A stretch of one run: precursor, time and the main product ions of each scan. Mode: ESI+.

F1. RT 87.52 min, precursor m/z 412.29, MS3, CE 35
++++ (> 70 %):
384.220
+ (≤ 10 %):
313.290

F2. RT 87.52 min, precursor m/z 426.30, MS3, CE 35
++++ (> 70 %):
398.264
+ (≤ 10 %):
327.172

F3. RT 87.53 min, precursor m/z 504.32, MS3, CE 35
++++ (> 70 %):
263.206
+++ (30–70 %):
245.303, 417.126
++ (10–30 %):
445.307, 476.367
+ (≤ 10 %):
155.077, 265.376, 350.382, 375.580, 399.308, 406.488, 443.278, 444.286

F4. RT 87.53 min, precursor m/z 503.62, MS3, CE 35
++++ (> 70 %):
263.251, 444.177
+++ (30–70 %):
416.983
++ (10–30 %):
245.324, 428.607, 476.579
+ (≤ 10 %):
154.867, 160.971, 162.981, 293.091, 332.405, 350.405, 430.522, 445.123

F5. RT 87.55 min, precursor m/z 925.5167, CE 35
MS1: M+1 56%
++++ (> 70 %):
906.610, 907.954
+++ (30–70 %):
403.408, 745.064, 778.890, 797.050, 888.234, 890.403
++ (10–30 %):
466.467, 482.300, 611.538, 763.739, 794.603, 824.435

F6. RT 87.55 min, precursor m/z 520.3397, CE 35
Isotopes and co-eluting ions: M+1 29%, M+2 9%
++++ (> 70 %):
502.434
+++ (30–70 %):
184.101

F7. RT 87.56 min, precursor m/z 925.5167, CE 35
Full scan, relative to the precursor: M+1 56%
++++ (> 70 %):
779.199, 908.880
+++ (30–70 %):
495.398, 674.959, 780.032, 836.734, 853.357
++ (10–30 %):
486.663, 619.437, 672.660, 742.290, 812.660, 838.541
+ (≤ 10 %):
547.353

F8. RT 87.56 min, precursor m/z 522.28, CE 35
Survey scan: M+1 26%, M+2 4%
++++ (> 70 %):
504.267
++ (10–30 %):
184.035, 337.368, 503.580
+ (≤ 10 %):
184.962, 263.120, 417.249

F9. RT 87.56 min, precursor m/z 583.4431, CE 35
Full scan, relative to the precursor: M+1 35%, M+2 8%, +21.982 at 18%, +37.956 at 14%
++++ (> 70 %):
412.239, 413.290
+++ (30–70 %):
426.179, 427.285
+ (≤ 10 %):
384.275, 385.191, 398.335, 566.774, 567.535

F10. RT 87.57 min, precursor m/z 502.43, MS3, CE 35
++++ (> 70 %):
443.397
+ (≤ 10 %):
442.796

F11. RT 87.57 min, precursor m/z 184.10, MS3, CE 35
++++ (> 70 %):
85.941
++ (10–30 %):
125.054
+ (≤ 10 %):
166.233

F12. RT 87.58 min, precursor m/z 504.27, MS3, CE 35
++++ (> 70 %):
263.147
+++ (30–70 %):
417.059
++ (10–30 %):
245.139, 444.399
+ (≤ 10 %):
154.846, 163.103, 253.037, 263.778, 293.140, 350.204, 399.352, 406.586, 445.240, 476.563

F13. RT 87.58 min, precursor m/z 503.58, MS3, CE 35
++++ (> 70 %):
444.334
+++ (30–70 %):
263.285
++ (10–30 %):
245.379, 350.451, 417.060, 443.259, 445.493
+ (≤ 10 %):
154.871, 162.968, 180.952, 274.547, 310.726, 334.764, 476.728

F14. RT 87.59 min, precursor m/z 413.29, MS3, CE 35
++++ (> 70 %):
385.357
++ (10–30 %):
384.686
+ (≤ 10 %):
314.539

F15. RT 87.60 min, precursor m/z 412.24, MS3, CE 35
++++ (> 70 %):
384.274

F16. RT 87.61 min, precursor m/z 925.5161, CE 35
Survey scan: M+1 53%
++++ (> 70 %):
908.743
+++ (30–70 %):
582.525, 837.742, 856.245, 907.624
++ (10–30 %):
406.440, 654.230, 662.170, 681.128, 693.613, 865.597, 869.752, 880.135, 880.945

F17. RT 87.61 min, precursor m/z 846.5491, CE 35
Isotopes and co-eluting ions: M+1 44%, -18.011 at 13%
++++ (> 70 %):
828.647
+++ (30–70 %):
634.446, 728.643, 800.669, 810.683, 827.675
++ (10–30 %):
447.656, 709.474, 710.444, 747.235, 768.629, 809.911, 812.722, 829.424

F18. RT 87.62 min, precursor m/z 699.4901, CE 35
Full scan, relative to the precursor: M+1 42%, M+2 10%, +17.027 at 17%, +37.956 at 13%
++++ (> 70 %):
582.307
+++ (30–70 %):
681.449
++ (10–30 %):
344.305
+ (≤ 10 %):
411.504, 537.485, 598.485, 675.891, 682.283, 683.569

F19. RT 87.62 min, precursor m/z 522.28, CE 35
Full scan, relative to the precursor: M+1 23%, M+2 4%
++++ (> 70 %):
504.338
++ (10–30 %):
184.109, 337.317
+ (≤ 10 %):
184.911, 263.279, 417.182

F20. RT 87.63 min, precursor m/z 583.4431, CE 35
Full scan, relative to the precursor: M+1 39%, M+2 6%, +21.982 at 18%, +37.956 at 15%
++++ (> 70 %):
412.251, 413.308
++ (10–30 %):
426.177, 427.231
+ (≤ 10 %):
385.365, 399.372, 566.463

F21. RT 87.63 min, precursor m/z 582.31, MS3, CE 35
++++ (> 70 %):
469.244
+ (≤ 10 %):
328.381, 451.678, 554.564, 564.674

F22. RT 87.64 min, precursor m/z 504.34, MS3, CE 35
++++ (> 70 %):
263.245
+++ (30–70 %):
245.253, 417.191
++ (10–30 %):
444.258, 445.311, 476.443
+ (≤ 10 %):
155.064, 260.154, 320.852, 350.067, 429.498, 458.548, 475.645, 486.562

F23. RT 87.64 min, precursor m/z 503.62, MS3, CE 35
++++ (> 70 %):
444.266
+++ (30–70 %):
263.327
++ (10–30 %):
245.134, 262.645, 346.666, 417.192, 445.282, 476.143
+ (≤ 10 %):
155.002, 242.311, 261.405, 308.370, 332.543, 335.018

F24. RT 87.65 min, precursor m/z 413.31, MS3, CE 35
++++ (> 70 %):
385.294
+ (≤ 10 %):
242.059, 268.829, 313.213

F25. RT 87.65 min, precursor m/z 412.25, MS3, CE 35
++++ (> 70 %):
384.251
++ (10–30 %):
313.303

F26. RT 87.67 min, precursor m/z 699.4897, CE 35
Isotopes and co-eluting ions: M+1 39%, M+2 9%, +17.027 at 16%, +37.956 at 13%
++++ (> 70 %):
582.303
+++ (30–70 %):
681.392
++ (10–30 %):
344.238, 469.281
+ (≤ 10 %):
226.984, 646.487, 680.699, 682.667

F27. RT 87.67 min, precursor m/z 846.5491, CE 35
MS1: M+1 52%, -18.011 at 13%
++++ (> 70 %):
828.512
+++ (30–70 %):
688.519, 728.484, 800.510, 827.587
++ (10–30 %):
556.707, 705.852, 716.557, 739.391, 746.554, 809.564, 810.660, 819.083, 820.651

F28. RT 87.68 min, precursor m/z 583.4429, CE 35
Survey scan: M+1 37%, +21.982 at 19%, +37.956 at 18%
++++ (> 70 %):
412.244, 413.341
+++ (30–70 %):
427.332
++ (10–30 %):
385.147, 426.421
+ (≤ 10 %):
384.283, 398.247, 492.130, 566.430, 567.300

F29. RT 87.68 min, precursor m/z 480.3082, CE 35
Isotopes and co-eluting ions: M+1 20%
++++ (> 70 %):
462.231
+++ (30–70 %):
339.381
+ (≤ 10 %):
419.221

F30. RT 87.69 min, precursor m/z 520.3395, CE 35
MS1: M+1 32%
++++ (> 70 %):
503.417
+++ (30–70 %):
184.015, 502.564
+ (≤ 10 %):
184.998, 407.996, 412.094, 490.466, 512.878

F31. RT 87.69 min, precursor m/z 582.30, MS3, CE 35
++++ (> 70 %):
469.178
++ (10–30 %):
553.824
+ (≤ 10 %):
338.381, 356.322, 358.251, 405.180, 554.525

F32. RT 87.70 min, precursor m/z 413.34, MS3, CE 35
++++ (> 70 %):
385.308
+ (≤ 10 %):
314.330, 384.057

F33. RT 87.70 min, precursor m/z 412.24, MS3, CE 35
++++ (> 70 %):
384.236
+ (≤ 10 %):
313.463

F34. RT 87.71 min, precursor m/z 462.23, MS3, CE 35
++++ (> 70 %):
419.183
++ (10–30 %):
265.367
+ (≤ 10 %):
148.259, 154.996, 308.560

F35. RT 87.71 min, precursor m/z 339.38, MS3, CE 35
++++ (> 70 %):
247.344, 265.231
+++ (30–70 %):
108.976, 120.947, 137.138, 165.071, 321.338
++ (10–30 %):
106.992, 131.002, 134.957, 149.053, 150.907, 157.124, 191.174

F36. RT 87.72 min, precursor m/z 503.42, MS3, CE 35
++++ (> 70 %):
444.458
+++ (30–70 %):
443.770
++ (10–30 %):
484.970
+ (≤ 10 %):
165.944, 264.303, 313.243, 319.153, 467.161

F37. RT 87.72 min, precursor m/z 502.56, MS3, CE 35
++++ (> 70 %):
444.343
+++ (30–70 %):
443.287
+ (≤ 10 %):
193.221, 245.267, 308.276, 377.385

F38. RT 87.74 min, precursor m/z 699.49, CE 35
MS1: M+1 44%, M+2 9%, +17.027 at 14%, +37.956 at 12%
++++ (> 70 %):
582.285
+++ (30–70 %):
344.181, 681.311
++ (10–30 %):
469.202
+ (≤ 10 %):
227.075, 600.256, 650.847, 668.617

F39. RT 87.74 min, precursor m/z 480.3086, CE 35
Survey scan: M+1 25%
++++ (> 70 %):
462.252
+++ (30–70 %):
339.416
+ (≤ 10 %):
419.200

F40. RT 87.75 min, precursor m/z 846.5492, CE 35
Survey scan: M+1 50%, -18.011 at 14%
++++ (> 70 %):
828.428
+++ (30–70 %):
810.388
++ (10–30 %):
551.252, 646.718, 728.345, 729.789, 784.478, 791.038, 799.627, 800.685
+ (≤ 10 %):
584.410, 688.500, 701.871, 714.583

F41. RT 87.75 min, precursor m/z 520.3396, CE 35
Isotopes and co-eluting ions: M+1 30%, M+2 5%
++++ (> 70 %):
502.428, 503.534
+++ (30–70 %):
184.057
+ (≤ 10 %):
185.022

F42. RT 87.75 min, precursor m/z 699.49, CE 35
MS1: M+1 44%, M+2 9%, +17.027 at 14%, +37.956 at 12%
++++ (> 70 %):
583.478, 682.325
++ (10–30 %):
227.228, 336.276, 344.253, 393.297, 469.380, 548.157, 582.248, 601.136, 643.071, 653.521, 683.236
+ (≤ 10 %):
511.867

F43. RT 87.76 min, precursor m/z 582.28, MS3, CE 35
++++ (> 70 %):
469.159
++ (10–30 %):
356.178
+ (≤ 10 %):
338.184, 554.137, 564.615

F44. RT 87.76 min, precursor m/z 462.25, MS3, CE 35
++++ (> 70 %):
419.171
++ (10–30 %):
155.039, 265.264, 444.639
+ (≤ 10 %):
216.992, 279.425, 308.531, 321.273, 339.223, 349.153

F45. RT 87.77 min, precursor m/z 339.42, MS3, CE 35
++++ (> 70 %):
265.230
+++ (30–70 %):
120.827, 135.153, 137.091, 162.996, 177.035, 223.190, 247.322, 303.389, 321.458
++ (10–30 %):
109.026, 165.119, 173.173, 229.141

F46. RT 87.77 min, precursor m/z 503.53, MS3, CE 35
++++ (> 70 %):
444.449
++ (10–30 %):
443.392
+ (≤ 10 %):
308.355

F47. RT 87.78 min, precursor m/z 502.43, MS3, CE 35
++++ (> 70 %):
443.271
++ (10–30 %):
444.373
+ (≤ 10 %):
163.091

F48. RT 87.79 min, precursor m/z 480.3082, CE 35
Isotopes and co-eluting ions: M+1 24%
++++ (> 70 %):
462.212
+++ (30–70 %):
339.417
+ (≤ 10 %):
419.231

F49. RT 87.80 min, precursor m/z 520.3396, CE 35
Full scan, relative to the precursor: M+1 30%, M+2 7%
++++ (> 70 %):
502.412
+++ (30–70 %):
503.454
++ (10–30 %):
183.990

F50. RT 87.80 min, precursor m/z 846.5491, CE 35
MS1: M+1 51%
++++ (> 70 %):
828.539, 829.735
+++ (30–70 %):
800.619
++ (10–30 %):
403.417, 541.426, 688.642, 716.799, 742.641, 790.106, 801.436, 803.599, 810.517, 811.964, 822.557

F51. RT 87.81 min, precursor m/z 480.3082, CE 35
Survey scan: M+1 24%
++++ (> 70 %):
463.194
+++ (30–70 %):
340.423
++ (10–30 %):
339.323
+ (≤ 10 %):
420.217

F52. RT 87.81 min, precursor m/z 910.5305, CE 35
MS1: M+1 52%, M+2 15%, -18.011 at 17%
++++ (> 70 %):
566.283, 764.636
+++ (30–70 %):
346.161, 520.223, 577.159, 661.793, 710.136, 722.755, 734.311, 762.722, 790.862, 831.328, 887.235, 892.332

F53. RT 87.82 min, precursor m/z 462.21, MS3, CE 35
++++ (> 70 %):
419.175
+++ (30–70 %):
308.430
++ (10–30 %):
265.220
+ (≤ 10 %):
247.415, 339.204, 346.373, 376.971, 444.400

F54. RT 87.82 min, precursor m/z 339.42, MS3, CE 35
++++ (> 70 %):
265.369
++ (10–30 %):
108.998, 135.225, 136.786, 149.046, 163.003, 165.141, 177.107, 187.343, 195.168, 245.219, 247.070, 279.164, 321.271

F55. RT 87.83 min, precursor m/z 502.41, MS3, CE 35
++++ (> 70 %):
443.285
+++ (30–70 %):
444.395
+ (≤ 10 %):
159.067, 163.096

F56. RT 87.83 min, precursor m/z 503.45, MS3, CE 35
++++ (> 70 %):
444.348
+++ (30–70 %):
443.555
+ (≤ 10 %):
182.158

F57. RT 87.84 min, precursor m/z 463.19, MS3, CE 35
++++ (> 70 %):
420.197
+++ (30–70 %):
309.418
++ (10–30 %):
265.339, 340.513, 402.258, 419.473, 445.559
+ (≤ 10 %):
266.198, 280.397, 308.283, 336.395, 349.458, 362.151, 435.600

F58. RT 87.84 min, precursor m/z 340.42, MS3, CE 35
++++ (> 70 %):
248.328, 266.489
+++ (30–70 %):
161.279, 179.986
++ (10–30 %):
109.064, 110.037, 136.926, 149.228, 153.879, 195.243, 241.083

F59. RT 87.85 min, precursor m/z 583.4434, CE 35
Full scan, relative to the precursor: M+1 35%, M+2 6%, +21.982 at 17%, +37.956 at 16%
++++ (> 70 %):
412.183
+++ (30–70 %):
426.347
++ (10–30 %):
384.323
+ (≤ 10 %):
398.280, 574.148

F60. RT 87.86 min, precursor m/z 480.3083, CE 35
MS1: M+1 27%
++++ (> 70 %):
463.276
+++ (30–70 %):
340.422
++ (10–30 %):
339.322, 462.480
+ (≤ 10 %):
420.225

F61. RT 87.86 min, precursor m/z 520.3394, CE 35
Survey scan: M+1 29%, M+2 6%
++++ (> 70 %):
504.322
+++ (30–70 %):
503.430
++ (10–30 %):
337.309
+ (≤ 10 %):
183.937

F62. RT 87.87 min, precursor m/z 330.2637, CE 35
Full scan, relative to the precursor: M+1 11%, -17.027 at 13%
++++ (> 70 %):
312.228
+++ (30–70 %):
120.015
++ (10–30 %):
101.875
+ (≤ 10 %):
284.178, 294.091, 299.107

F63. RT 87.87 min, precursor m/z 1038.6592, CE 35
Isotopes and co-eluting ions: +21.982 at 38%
++++ (> 70 %):
520.424
+++ (30–70 %):
502.471, 1021.522
++ (10–30 %):
623.201, 685.601
+ (≤ 10 %):
440.386, 441.247, 686.493, 700.079, 701.208, 702.214, 880.651, 921.760, 1003.475

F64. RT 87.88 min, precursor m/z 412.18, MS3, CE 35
++++ (> 70 %):
384.240
+ (≤ 10 %):
313.366

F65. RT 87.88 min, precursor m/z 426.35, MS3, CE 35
++++ (> 70 %):
398.309

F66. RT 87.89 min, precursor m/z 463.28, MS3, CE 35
++++ (> 70 %):
266.311, 420.277
++ (10–30 %):
149.699, 309.440, 320.944, 445.556
+ (≤ 10 %):
154.983, 279.554, 332.007, 364.291, 378.509

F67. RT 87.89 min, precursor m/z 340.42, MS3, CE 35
++++ (> 70 %):
248.434
+++ (30–70 %):
149.141, 266.249, 280.135
++ (10–30 %):
98.663, 111.210, 142.940, 153.427, 164.279, 174.232, 177.979, 247.597, 262.513
+ (≤ 10 %):
192.386

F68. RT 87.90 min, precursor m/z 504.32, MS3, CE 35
++++ (> 70 %):
263.231, 445.443
+++ (30–70 %):
417.176
++ (10–30 %):
245.194, 444.608
+ (≤ 10 %):
175.291, 179.115, 265.544, 309.308, 319.382, 320.324, 350.357

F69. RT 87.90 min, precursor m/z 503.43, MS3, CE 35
++++ (> 70 %):
444.224, 445.325
+ (≤ 10 %):
183.149, 475.549

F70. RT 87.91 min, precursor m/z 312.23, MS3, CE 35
++++ (> 70 %):
266.343
+++ (30–70 %):
284.228, 294.214
+ (≤ 10 %):
102.128, 213.457, 238.608, 281.357

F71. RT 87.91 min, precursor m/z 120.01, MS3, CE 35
++++ (> 70 %):
73.941, 101.900
+ (≤ 10 %):
81.847

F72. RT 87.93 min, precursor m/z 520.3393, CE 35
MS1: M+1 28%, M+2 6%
++++ (> 70 %):
502.438
++ (10–30 %):
183.997

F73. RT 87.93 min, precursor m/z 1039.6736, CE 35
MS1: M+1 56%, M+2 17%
++++ (> 70 %):
520.368
+++ (30–70 %):
502.454
++ (10–30 %):
623.422
+ (≤ 10 %):
534.418, 1020.879, 1021.688

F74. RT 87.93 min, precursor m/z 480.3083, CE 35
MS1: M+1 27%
++++ (> 70 %):
463.298
+++ (30–70 %):
340.403
++ (10–30 %):
339.376, 462.567
+ (≤ 10 %):
420.253

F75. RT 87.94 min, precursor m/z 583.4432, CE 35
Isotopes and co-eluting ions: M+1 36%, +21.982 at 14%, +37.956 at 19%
++++ (> 70 %):
412.310
+++ (30–70 %):
426.337
+ (≤ 10 %):
384.360, 398.160

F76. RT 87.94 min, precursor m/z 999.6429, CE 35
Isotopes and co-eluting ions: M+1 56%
++++ (> 70 %):
981.270
+++ (30–70 %):
928.710
++ (10–30 %):
554.401, 700.385, 784.433, 868.415, 926.693

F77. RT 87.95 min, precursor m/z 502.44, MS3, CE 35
++++ (> 70 %):
443.308
+ (≤ 10 %):
163.189, 307.282

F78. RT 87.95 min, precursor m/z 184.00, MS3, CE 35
++++ (> 70 %):
86.009
+++ (30–70 %):
124.993
++ (10–30 %):
59.843
+ (≤ 10 %):
165.887

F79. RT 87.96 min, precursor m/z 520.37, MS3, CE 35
++++ (> 70 %):
502.506
++ (10–30 %):
184.015

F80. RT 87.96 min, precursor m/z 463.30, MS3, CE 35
++++ (> 70 %):
420.137
++ (10–30 %):
266.202, 336.262, 419.339, 445.464
+ (≤ 10 %):
262.256, 265.333, 308.488, 353.414, 378.438

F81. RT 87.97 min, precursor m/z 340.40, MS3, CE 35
++++ (> 70 %):
266.202
+++ (30–70 %):
121.124, 145.005, 248.209, 280.470
++ (10–30 %):
107.978, 122.056, 149.237, 152.224, 153.006, 206.029, 238.252, 265.401, 322.415

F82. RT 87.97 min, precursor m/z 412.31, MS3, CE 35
++++ (> 70 %):
384.226
+ (≤ 10 %):
313.299

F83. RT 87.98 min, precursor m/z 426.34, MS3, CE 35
++++ (> 70 %):
398.333
+ (≤ 10 %):
327.258

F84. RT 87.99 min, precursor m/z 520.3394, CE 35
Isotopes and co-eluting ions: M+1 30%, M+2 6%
++++ (> 70 %):
502.435
++ (10–30 %):
184.023

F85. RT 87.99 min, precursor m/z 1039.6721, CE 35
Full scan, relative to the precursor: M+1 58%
++++ (> 70 %):
520.381
+++ (30–70 %):
502.466
++ (10–30 %):
623.416
+ (≤ 10 %):
534.545, 980.555

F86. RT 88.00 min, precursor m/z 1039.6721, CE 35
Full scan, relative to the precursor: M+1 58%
++++ (> 70 %):
520.408
+++ (30–70 %):
502.393
++ (10–30 %):
521.404, 623.282
+ (≤ 10 %):
503.391, 534.345, 624.401

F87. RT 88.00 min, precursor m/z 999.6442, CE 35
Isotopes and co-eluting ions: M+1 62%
++++ (> 70 %):
672.475, 787.749
+++ (30–70 %):
463.139, 472.265, 816.405, 873.830, 886.897, 896.806, 912.478, 939.747, 950.109, 981.320
++ (10–30 %):
557.009, 980.533

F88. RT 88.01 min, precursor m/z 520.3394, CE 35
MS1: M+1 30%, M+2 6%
++++ (> 70 %):
504.429
+++ (30–70 %):
503.568
+ (≤ 10 %):
184.086, 184.976, 186.041, 337.363, 502.484

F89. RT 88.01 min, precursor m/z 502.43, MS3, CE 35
++++ (> 70 %):
443.312

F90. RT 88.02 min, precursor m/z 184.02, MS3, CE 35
++++ (> 70 %):
85.912
+++ (30–70 %):
125.016
++ (10–30 %):
59.811, 165.978
+ (≤ 10 %):
103.871, 131.497

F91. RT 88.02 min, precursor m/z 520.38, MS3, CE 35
++++ (> 70 %):
502.424
++ (10–30 %):
184.052

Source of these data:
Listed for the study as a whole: food metagenome, blank sample
Acquired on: LTQ-FT (Thermo Fisher Scientific)
Sample: organism: food metagenome; food: Natto
Dataset: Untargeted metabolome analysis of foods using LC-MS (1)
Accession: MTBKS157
